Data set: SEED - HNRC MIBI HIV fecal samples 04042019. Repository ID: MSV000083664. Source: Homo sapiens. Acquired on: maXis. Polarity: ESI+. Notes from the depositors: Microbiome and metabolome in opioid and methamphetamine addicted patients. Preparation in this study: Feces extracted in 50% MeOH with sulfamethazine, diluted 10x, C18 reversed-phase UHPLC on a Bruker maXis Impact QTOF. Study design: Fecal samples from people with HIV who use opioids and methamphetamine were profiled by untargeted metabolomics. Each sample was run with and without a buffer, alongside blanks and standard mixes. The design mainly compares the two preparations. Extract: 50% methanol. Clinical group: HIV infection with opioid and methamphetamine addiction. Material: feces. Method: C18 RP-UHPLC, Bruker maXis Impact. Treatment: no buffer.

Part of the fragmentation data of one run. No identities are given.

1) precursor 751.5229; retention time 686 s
strong (>30%): 751.523 703.530 704.534
medium (5-30%): 226.953 705.540 419.257 216.925 749.016 158.967
weak (<5%): 218.924

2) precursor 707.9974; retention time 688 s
strong (>30%): 707.999
medium (5-30%): 704.990 704.522 705.538 705.495 216.923 705.990 226.954 277.222

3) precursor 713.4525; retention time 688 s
strong (>30%): 713.450
medium (5-30%): 216.924 226.953

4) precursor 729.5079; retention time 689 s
strong (>30%): 729.509
medium (5-30%): 685.438 226.952 686.443 726.493 158.963
weak (<5%): 727.017 669.429 218.925 216.921

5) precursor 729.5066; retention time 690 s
strong (>30%): 729.508
medium (5-30%): 685.442 686.444 226.953 158.965 727.006 727.526
weak (<5%): 282.184 90.976 218.924

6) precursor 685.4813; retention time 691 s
strong (>30%): 685.477
medium (5-30%): 682.473 226.953 216.923 682.974 683.969 683.473 158.961
weak (<5%): 643.048 413.007

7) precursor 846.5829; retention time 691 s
strong (>30%): 846.581
medium (5-30%): 226.950 233.191
weak (<5%): 285.017 495.263 625.413

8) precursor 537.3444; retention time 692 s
strong (>30%): 537.345
medium (5-30%): 282.281 283.280 299.309
weak (<5%): 281.295 132.984 216.922 186.086

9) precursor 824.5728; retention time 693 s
strong (>30%): 824.571
weak (<5%): 216.920 226.951 757.473 407.206 822.102 713.443 158.968

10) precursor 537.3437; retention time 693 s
strong (>30%): 537.345
medium (5-30%): 282.282 299.305
weak (<5%): 283.285 281.298 300.313 80.945 175.034 256.268 204.986

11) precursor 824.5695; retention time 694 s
strong (>30%): 824.569
weak (<5%): 226.948 216.926 669.433

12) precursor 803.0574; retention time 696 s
strong (>30%): 803.059
medium (5-30%): 801.505 226.952
weak (<5%): 758.480 757.466 158.964 407.204 670.422 714.450 669.426

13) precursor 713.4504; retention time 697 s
strong (>30%): 713.450
medium (5-30%): 226.954 216.923
weak (<5%): 200.954 90.974

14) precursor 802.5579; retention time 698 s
strong (>30%): 802.557
medium (5-30%): 226.953
weak (<5%): 451.239 158.964 326.208 362.929 669.433

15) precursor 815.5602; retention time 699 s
strong (>30%): 815.563
medium (5-30%): 781.046
weak (<5%): 780.540 216.929 226.951 713.450 669.426 813.577 759.479 757.479

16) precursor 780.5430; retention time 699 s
strong (>30%): 780.542
weak (<5%): 669.424 714.458 778.560 226.954 625.401 277.215 713.452 216.924 779.034

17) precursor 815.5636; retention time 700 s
strong (>30%): 815.562
medium (5-30%): 781.042 780.541 781.546 782.049
weak (<5%): 233.192 226.953 757.474 216.920 801.493

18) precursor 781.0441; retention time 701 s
strong (>30%): 781.043
weak (<5%): 226.953 625.394 216.922 233.192 669.424 581.361 713.446 495.264 757.483

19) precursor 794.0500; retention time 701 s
strong (>30%): 794.051
weak (<5%): 713.447 226.950 669.420 90.976 758.528 757.472 759.526 714.447

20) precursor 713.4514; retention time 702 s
strong (>30%): 713.449
medium (5-30%): 216.920 158.966 226.948 643.521
weak (<5%): 90.975 218.921 64.981

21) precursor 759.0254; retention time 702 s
strong (>30%): 759.029
medium (5-30%): 757.476
weak (<5%): 158.965 669.423 625.396 216.925 226.949 277.222 713.441 714.462

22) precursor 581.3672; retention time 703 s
strong (>30%): 581.368
weak (<5%): 579.489 216.925 90.975 226.950

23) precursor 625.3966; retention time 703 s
strong (>30%): 622.032 625.395
medium (5-30%): 623.034 540.007 226.952 477.989
weak (<5%): 558.021 455.993 158.965 475.996

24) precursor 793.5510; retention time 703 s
strong (>30%): 793.551
medium (5-30%): 758.524 226.952 759.032
weak (<5%): 759.536 713.447 216.920 158.965 757.471 218.920

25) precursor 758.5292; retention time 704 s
strong (>30%): 758.527
weak (<5%): 226.952 713.457 216.926 90.974 277.211 625.391 158.966 233.197 451.234

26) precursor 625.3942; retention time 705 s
strong (>30%): 622.032 625.397
medium (5-30%): 623.036 540.013 477.992
weak (<5%): 158.962 455.989 476.002 226.950 216.922

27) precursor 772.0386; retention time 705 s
strong (>30%): 772.038
weak (<5%): 226.951 669.427 233.191 736.508 713.452 737.027 769.068 537.349 625.391

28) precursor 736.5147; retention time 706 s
strong (>30%): 736.514
weak (<5%): 669.422 625.399 581.368 626.399 670.427 277.215 233.191 226.953 90.976

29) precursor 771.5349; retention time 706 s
strong (>30%): 771.535
medium (5-30%): 736.509 737.020 226.952
weak (<5%): 158.963 581.371 713.445 737.518 277.211 738.022

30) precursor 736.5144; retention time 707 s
strong (>30%): 736.514
weak (<5%): 226.953 669.430 233.191 407.206 277.216 713.450 158.965 537.334 625.396

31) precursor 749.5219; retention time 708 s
strong (>30%): 749.522
weak (<5%): 625.396 746.567 216.922 226.949 277.221 670.427 669.431 233.191 714.511

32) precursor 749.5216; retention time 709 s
strong (>30%): 749.521
weak (<5%): 713.445 581.365 669.421 216.922 714.496 226.954 233.189 625.404 582.378

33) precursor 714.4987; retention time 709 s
strong (>30%): 714.500
weak (<5%): 158.965 226.951 581.369 669.418 216.924 625.396 582.378 316.189

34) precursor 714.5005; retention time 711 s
strong (>30%): 714.501
weak (<5%): 581.364 626.395 625.400 226.952 216.924 537.344 669.416 158.963 90.974

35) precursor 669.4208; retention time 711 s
strong (>30%): 669.422
medium (5-30%): 226.951 158.964
weak (<5%): 90.979

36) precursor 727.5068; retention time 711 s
strong (>30%): 727.507
medium (5-30%): 685.442 226.950
weak (<5%): 686.447 158.964 625.392 581.365 669.419 277.215 216.926

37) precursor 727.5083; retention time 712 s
strong (>30%): 727.508
medium (5-30%): 226.951 685.437
weak (<5%): 625.395 581.365 669.420 216.920 158.963 537.349 692.993

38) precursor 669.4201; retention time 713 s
strong (>30%): 669.423
medium (5-30%): 226.953 158.963
weak (<5%): 90.975 216.919 218.919

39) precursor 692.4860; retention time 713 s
strong (>30%): 692.488
medium (5-30%): 226.953 581.369 216.920
weak (<5%): 625.391 158.963 233.188 354.898

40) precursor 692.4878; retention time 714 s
strong (>30%): 692.486
medium (5-30%): 625.395
weak (<5%): 226.952 90.976 581.366 537.345 216.925 158.963 626.393 451.227

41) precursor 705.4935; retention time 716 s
strong (>30%): 705.494
medium (5-30%): 226.951
weak (<5%): 216.923 158.963 200.951 581.367 355.069 537.336 670.432 362.934

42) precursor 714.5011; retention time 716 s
strong (>30%): 714.493
medium (5-30%): 216.925 132.986 133.086

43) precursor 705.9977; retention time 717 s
strong (>30%): 705.994
medium (5-30%): 226.951
weak (<5%): 200.950 158.966 581.365 216.921 165.090 703.453 537.330 493.312

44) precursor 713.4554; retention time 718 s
strong (>30%): 713.446
medium (5-30%): 226.952 158.963 216.920 709.747

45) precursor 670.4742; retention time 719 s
strong (>30%): 670.473
medium (5-30%): 216.925
weak (<5%): 158.964 218.918 226.950 537.344 581.377

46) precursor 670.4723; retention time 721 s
strong (>30%): 670.470
medium (5-30%): 226.953 158.965
weak (<5%): 216.921 537.343 625.391 581.388 493.312

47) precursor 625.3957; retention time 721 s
strong (>30%): 622.031 625.394
medium (5-30%): 623.033 540.012 393.971
weak (<5%): 477.988 558.021 541.012 475.995 226.953

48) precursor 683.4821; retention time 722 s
strong (>30%): 683.479
medium (5-30%): 216.924 226.950
weak (<5%): 218.922 625.394 158.965 342.868 537.343 90.975

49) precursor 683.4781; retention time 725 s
strong (>30%): 683.481
medium (5-30%): 216.925 226.954 90.976 581.369 158.963 352.801
weak (<5%): 208.887 410.770

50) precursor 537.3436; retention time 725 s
strong (>30%): 537.341
medium (5-30%): 282.281
weak (<5%): 80.946 90.976 216.922 363.789 299.306 453.778 318.792 300.308
